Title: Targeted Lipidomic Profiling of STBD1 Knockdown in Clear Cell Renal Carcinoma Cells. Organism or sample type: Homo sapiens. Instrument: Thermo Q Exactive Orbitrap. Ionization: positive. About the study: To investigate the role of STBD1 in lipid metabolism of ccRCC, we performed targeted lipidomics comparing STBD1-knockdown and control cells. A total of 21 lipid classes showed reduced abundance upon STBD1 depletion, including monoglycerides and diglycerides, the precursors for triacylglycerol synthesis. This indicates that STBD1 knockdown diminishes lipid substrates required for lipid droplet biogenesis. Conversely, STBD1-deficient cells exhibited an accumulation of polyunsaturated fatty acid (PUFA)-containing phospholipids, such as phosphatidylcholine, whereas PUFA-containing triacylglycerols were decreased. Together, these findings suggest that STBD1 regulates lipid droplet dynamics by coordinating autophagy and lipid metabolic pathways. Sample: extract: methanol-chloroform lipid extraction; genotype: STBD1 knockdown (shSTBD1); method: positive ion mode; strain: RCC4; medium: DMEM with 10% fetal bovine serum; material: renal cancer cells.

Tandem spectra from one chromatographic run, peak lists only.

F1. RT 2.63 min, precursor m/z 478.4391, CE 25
  478.440=999
  130.121=47
  107.921=45
  94.108=44
  87.017=42
  208.972=40
  217.809=39

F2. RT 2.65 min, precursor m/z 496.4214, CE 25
  89.060=999
  104.108=749
  133.086=599
  184.074=579
  177.112=443
  283.175=296

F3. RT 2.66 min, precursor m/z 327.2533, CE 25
  327.253=999
  109.101=537
  127.112=484
  83.086=465
  81.071=453
  271.222=408
  95.086=360
  170.067=315

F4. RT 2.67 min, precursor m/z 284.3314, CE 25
  284.331=999
  164.931=75
  266.875=26
  85.102=24

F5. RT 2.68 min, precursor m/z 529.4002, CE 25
  184.073=999
  104.108=664
  529.400=338
  511.393=94
  432.793=89
  415.167=72
  319.870=66
  100.027=66
  469.724=65

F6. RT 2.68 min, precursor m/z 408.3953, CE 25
  408.393=999
  391.367=785
  139.087=719
  390.385=708
  89.060=154

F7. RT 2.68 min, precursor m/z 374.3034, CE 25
  374.303=999
  326.342=519
  147.178=117
  185.083=109
  348.044=106

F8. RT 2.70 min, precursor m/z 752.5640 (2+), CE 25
  117.092=999
  175.133=908
  233.176=775
  115.076=723
  157.123=393
  97.483=383
  108.087=379
  87.045=347
  99.082=319
  639.052=315
  91.523=307
  355.226=301
  175.033=296
  531.568=294
  633.408=286
  134.981=283
  87.570=280

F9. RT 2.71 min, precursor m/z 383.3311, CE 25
  383.331=999
  82.144=84
  137.416=70
  85.348=68
  82.339=67

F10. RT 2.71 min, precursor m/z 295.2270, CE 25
  266.893=999
  295.227=602
  87.019=357
  95.085=355
  90.977=353

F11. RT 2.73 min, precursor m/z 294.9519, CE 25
  266.893=999
  294.952=533
  164.920=333
  277.217=321
  247.869=244

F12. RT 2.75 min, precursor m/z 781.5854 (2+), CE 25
  117.092=999
  175.133=544
  97.481=297
  233.175=270
  87.045=266
  115.076=236
  108.086=227
  99.081=185
  101.096=182
  157.123=172
  166.127=169
  367.269=169
  707.986=156
  1491.460=155
  848.363=142
  99.795=128
  137.164=123
  129.487=115

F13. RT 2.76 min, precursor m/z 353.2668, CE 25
  353.268=999
  102.128=227
  217.220=179
  333.330=175
  296.233=173
  248.024=163
  157.905=162

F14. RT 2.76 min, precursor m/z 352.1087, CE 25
  102.128=999
  94.869=77
  135.064=67
  115.889=63

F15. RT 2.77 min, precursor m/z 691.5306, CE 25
  691.530=999
  579.551=46
  379.262=23
  453.300=15
  529.657=14
  446.146=14
  516.631=14
  93.096=13

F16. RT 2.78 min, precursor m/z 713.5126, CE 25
  713.512=999
  301.212=56
  662.060=25
  304.809=25
  80.886=24
  380.781=24
  135.009=23
  79.898=22

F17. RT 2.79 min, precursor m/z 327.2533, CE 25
  327.252=999
  81.071=708
  89.060=644
  320.778=473
  109.102=406
  153.995=405
  95.086=403
  201.199=338
  86.864=324

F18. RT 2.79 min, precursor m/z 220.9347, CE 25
  90.977=999
  203.180=93
  158.998=70
  175.045=60
  140.106=56

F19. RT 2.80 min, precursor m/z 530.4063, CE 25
  530.406=999
  228.232=654
  104.108=112
  184.074=96
  512.391=35
  83.906=30
  425.022=29
  357.398=27

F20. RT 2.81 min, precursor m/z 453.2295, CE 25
  102.128=999
  316.870=154
  137.891=71
  321.118=71
  130.889=68
  248.886=66
  285.294=65
  129.854=62
  79.095=59
  75.956=54

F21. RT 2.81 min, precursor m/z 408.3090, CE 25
  250.177=999
  81.019=769
  390.385=495
  391.368=478
  139.087=420
  94.027=247
  363.879=187
  101.002=178
  98.889=178

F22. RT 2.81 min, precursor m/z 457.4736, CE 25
  228.232=999
  256.264=787
  457.474=359
  212.238=224
  318.202=58

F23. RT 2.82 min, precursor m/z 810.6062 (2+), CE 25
  117.091=999
  175.134=759
  233.176=467
  108.086=441
  87.045=395
  101.096=382
  97.481=377
  184.073=354
  1471.804=343
  89.177=336
  818.764=282
  157.122=277
  122.471=245
  316.694=233

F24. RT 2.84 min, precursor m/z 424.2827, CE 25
  96.993=999
  237.149=755
  97.481=721
  140.532=701
  414.734=587
  94.194=512
  229.572=496

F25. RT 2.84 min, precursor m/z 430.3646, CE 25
  97.479=999
  97.485=889
  137.464=489
  192.689=484
  251.193=466
  79.199=425

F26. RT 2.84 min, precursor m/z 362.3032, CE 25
  362.303=999
  207.034=26
  83.948=25
  89.941=23

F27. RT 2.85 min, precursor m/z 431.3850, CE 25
  431.387=999
  151.856=479
  143.620=426
  91.160=407
  126.530=385

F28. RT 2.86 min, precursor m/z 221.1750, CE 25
  90.977=999
  81.019=508
  94.027=465
  193.848=80

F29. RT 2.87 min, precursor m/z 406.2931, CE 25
  266.173=999
  248.163=421
  360.324=390
  406.291=257
  114.103=27
  152.199=26
  299.929=25

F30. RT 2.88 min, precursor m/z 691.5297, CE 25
  691.531=999
  103.925=38
  487.343=36
  86.024=30

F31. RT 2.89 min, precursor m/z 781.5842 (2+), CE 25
  117.091=999
  175.133=664
  115.076=563
  87.045=380
  99.081=356
  97.482=354
  108.086=314
  233.175=312
  101.097=307
  157.122=263
  1350.333=185
  632.347=180
  673.540=177
  970.015=176
  877.382=169
  365.950=156
  313.695=155
  88.189=152

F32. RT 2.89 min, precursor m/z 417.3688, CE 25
  119.086=999
  120.089=908
  81.070=576
  173.788=472
  284.765=450
  178.947=438

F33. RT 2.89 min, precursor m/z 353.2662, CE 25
  353.263=999
  103.132=257
  330.919=237
  203.066=225
  297.105=219
  187.241=197

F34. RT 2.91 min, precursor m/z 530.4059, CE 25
  530.407=999
  228.232=486
  104.108=125
  184.073=58
  97.062=51
  80.116=51
  384.726=51
  92.087=46

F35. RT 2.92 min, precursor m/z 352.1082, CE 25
  102.128=999
  276.935=56
  111.046=44
  95.087=44

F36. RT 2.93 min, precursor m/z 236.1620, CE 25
  236.163=999
  161.881=78
  133.113=76

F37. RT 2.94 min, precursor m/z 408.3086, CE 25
  250.178=999
  81.019=985
  94.027=377
  266.173=317
  221.175=281
  164.105=152
  178.121=146
  150.089=136
  136.074=128
  236.163=114
  206.152=112
  248.163=103
  108.042=89
  192.135=82
  122.058=51
  80.949=44
  250.151=43
  220.168=42

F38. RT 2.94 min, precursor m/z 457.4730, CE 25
  228.232=999
  256.264=990
  457.473=325
  284.294=52
  164.996=37

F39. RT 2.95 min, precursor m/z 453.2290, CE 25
  102.128=999
  316.871=65
  272.100=39
  251.980=39

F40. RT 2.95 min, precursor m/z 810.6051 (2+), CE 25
  117.091=999
  175.133=717
  115.076=587
  233.174=406
  108.086=302
  87.045=281
  101.097=256
  99.081=203
  157.122=188
  227.201=172
  291.214=149
  1413.784=145
  1187.550=137
  555.047=132
  689.873=122
  106.734=116
  303.566=115
  959.942=115

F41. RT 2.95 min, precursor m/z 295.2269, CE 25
  266.893=999
  295.225=562
  164.920=444
  167.086=288

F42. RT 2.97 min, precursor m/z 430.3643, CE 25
  97.482=999
  345.895=744
  364.508=697
  359.005=670
  113.205=629
  120.493=625
  147.307=602
  97.488=597

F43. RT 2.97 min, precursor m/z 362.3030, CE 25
  362.303=999
  97.482=54
  103.728=40
  136.134=39
  122.744=34

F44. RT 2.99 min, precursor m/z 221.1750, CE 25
  90.977=999
  94.027=143
  81.019=134
  89.117=72
  218.173=67
  112.920=64
  95.997=63
  120.127=60

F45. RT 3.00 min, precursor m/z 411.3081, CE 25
  411.308=999
  132.058=29
  383.686=26

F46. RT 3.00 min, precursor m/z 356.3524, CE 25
  338.341=999
  356.352=548
  338.379=97
  97.102=66
  332.917=54
  159.967=49
  271.781=47

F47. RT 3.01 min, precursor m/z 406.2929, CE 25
  360.323=999
  266.173=523
  248.163=286
  214.071=89
  257.243=83
  132.971=77

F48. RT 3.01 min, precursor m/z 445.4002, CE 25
  292.916=999
  247.074=918
  394.844=896
  340.836=860

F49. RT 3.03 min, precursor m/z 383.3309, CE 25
  383.330=999
  189.206=75
  125.048=68
  119.967=61

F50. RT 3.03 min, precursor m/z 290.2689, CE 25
  290.268=999
  242.248=141
  90.977=74
  146.947=51
  78.043=50
  250.916=49

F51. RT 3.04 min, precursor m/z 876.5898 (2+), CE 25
  227.201=999
  89.060=216
  97.484=190
  133.086=112
  87.045=106
  978.025=85
  700.839=77
  574.632=74
  1115.397=74
  699.261=72

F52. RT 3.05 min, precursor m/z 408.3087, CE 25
  81.019=999
  90.977=567
  323.818=567
  80.948=516
  209.178=509
  385.107=490
  85.068=460
  339.285=450
  394.168=435
  406.487=433

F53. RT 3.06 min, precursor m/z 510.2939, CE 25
  104.107=999
  449.241=163
  510.293=129
  167.980=122
  184.073=102
  86.097=38
  125.000=20

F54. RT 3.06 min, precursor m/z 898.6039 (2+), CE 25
  227.200=999
  97.483=399
  89.060=285
  133.086=211
  228.204=81
  149.283=73
  157.768=71
  475.641=71
  96.612=71
  135.118=66
  173.618=65
  136.946=64

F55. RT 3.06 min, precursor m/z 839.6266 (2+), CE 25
  117.091=999
  175.133=569
  233.175=437
  115.076=400
  97.484=381
  87.045=377
  184.074=241
  1669.151=240
  346.950=225
  250.280=224
  204.153=219
  1027.667=216
  291.220=216
  97.479=215
  601.400=208
  157.123=206
  140.332=198
  142.257=195

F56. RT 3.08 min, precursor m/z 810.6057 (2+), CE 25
  117.091=999
  175.133=646
  115.076=411
  227.200=410
  233.175=301
  108.086=272
  157.123=226
  99.081=212
  137.107=205
  101.097=204
  87.045=198
  97.484=138
  133.086=107
  83.434=105
  204.155=101
  81.071=91
  1469.873=87
  166.127=83

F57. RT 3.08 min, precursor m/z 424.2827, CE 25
  253.207=999
  211.201=861
  117.109=844
  346.084=830
  123.836=792
  301.694=725

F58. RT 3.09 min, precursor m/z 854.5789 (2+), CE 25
  227.201=999
  89.060=266
  184.074=195
  133.086=187
  442.987=79
  87.045=70
  177.111=64
  680.464=64
  103.560=62
  78.515=61
  292.796=60
  198.812=59
  167.053=58

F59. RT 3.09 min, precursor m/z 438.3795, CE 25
  239.148=999
  133.086=685
  89.060=631
  245.141=493
  205.104=481
  89.987=449

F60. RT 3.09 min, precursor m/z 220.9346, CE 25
  90.977=999
  81.019=244
  94.027=88
  134.172=81
  185.133=79
  111.081=79
